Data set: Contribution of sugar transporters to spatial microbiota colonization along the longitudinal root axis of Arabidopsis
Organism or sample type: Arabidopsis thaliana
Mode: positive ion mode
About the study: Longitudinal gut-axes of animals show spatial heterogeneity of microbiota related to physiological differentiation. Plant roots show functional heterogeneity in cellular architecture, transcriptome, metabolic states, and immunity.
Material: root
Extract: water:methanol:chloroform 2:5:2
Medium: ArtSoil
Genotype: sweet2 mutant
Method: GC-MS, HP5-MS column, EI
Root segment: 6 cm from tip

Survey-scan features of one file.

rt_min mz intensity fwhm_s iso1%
23.52 159.1 9.5e3 2 -
23.52 145.1 9.0e3 2 -
23.52 95.1 7.9e3 3 -
23.52 107.1 6.6e3 2 -
23.52 93.1 6.3e3 2 -
23.52 351.3 6.2e3 2 38
23.52 139.1 6.0e3 2 15
23.52 379.3 5.5e3 2 36
23.52 173.1 4.3e3 2 -
23.52 343.1 4.3e3 3 -
23.52 137.1 2.8e3 3 -
23.52 82.0 2.7e3 3 -
23.52 175.1 2.5e3 3 -
23.52 469.4 2.4e3 2 -
23.52 243.1 2.4e3 2 28
23.52 229.1 2.0e3 2 -
23.52 241.1 1.9e3 3 -
23.52 214.1 1.9e3 2 -
23.52 225.0 1.8e3 3 -
23.52 106.0 1.7e3 3 -
23.52 144.0 1.6e3 3 -
23.52 122.0 1.6e3 2 -
23.52 81.1 1.2e4 2 -
23.52 119.1 8.7e3 2 -
23.52 131.0 8.3e3 3 -
23.52 121.1 5.9e3 2 -
23.52 213.1 5.9e3 2 -
23.52 91.0 5.9e3 3 -
23.52 161.1 5.3e3 3 -
23.52 254.0 4.5e3 6 -
23.52 354.3 4.5e3 2 -
23.52 215.1 4.4e3 2 -
23.52 123.1 3.9e3 2 -
23.52 185.1 3.1e3 2 -
23.52 187.1 3.1e3 2 -
23.52 211.1 3.0e3 2 -
23.52 146.1 2.9e3 3 -
23.52 201.1 2.6e3 2 23
23.52 132.0 2.6e3 3 -
23.52 189.0 2.5e3 3 -
23.52 169.0 2.5e3 3 -
23.52 160.1 2.4e3 2 -
23.52 118.0 1.9e3 3 -
23.52 284.1 1.7e3 3 -
23.52 345.1 1.6e3 2 -
23.52 309.2 1.6e3 2 -
23.52 484.4 1.4e4 2 40
23.52 143.0 5.2e3 2 -
23.52 67.0 4.6e3 3 -
23.52 130.0 4.6e3 2 -
23.52 271.2 3.6e3 2 -
23.52 120.1 3.3e3 2 -
23.52 158.1 2.8e3 2 -
23.52 239.1 2.8e3 4 -
23.52 344.1 2.5e3 3 -
23.52 156.0 2.4e3 13 -
23.52 108.0 2.0e3 3 -
23.52 118.1 1.6e3 2 -
23.52 172.0 1.6e3 2 -
23.53 105.0 7.2e3 3 -
23.53 157.0 3.8e3 3 -
23.53 199.1 3.2e3 2 -
23.53 372.2 2.7e3 2 40
23.67 361.2 6.1e3 2 -
23.67 243.1 2.8e3 2 -
23.67 169.0 2.7e3 3 -
23.67 305.1 1.7e3 3 -
23.67 156.9 1.6e3 8 -
23.68 393.2 1.0e4 2 42
23.68 450.2 5.9e3 2 44
23.68 321.1 5.5e3 2 34
23.68 232.1 3.9e3 2 -
23.68 362.2 2.8e3 2 -
23.68 271.1 2.6e3 3 30
23.68 320.0 1.6e3 3 -
23.69 205.0 3.2e3 6 -
23.70 145.0 2.4e3 3 -
23.70 398.9 1.6e3 3 -
23.70 325.0 3.4e3 4 -
23.70 206.1 1.9e3 3 -
23.70 341.0 1.3e4 3 34
23.70 370.1 3.1e3 2 -
23.70 279.1 3.1e3 2 -
23.70 266.0 1.6e3 5 -
23.70 417.0 1.5e3 3 -
23.71 430.1 1.3e4 2 -
23.71 267.0 8.0e3 3 -
23.71 369.1 7.4e3 3 -
23.71 415.0 4.6e3 3 44
23.71 339.0 1.9e3 3 -
23.71 503.2 1.1e4 2 48
23.71 431.1 9.0e3 2 32
23.71 401.0 4.5e3 3 -
23.71 268.0 2.6e3 4 -
23.71 505.1 4.2e3 2 38
23.71 371.1 1.9e3 3 -
23.71 156.1 1.9e3 2 -
23.92 84.1 2.5e3 3 -
23.92 137.1 1.1e4 2 -
23.92 189.1 1.1e4 2 -
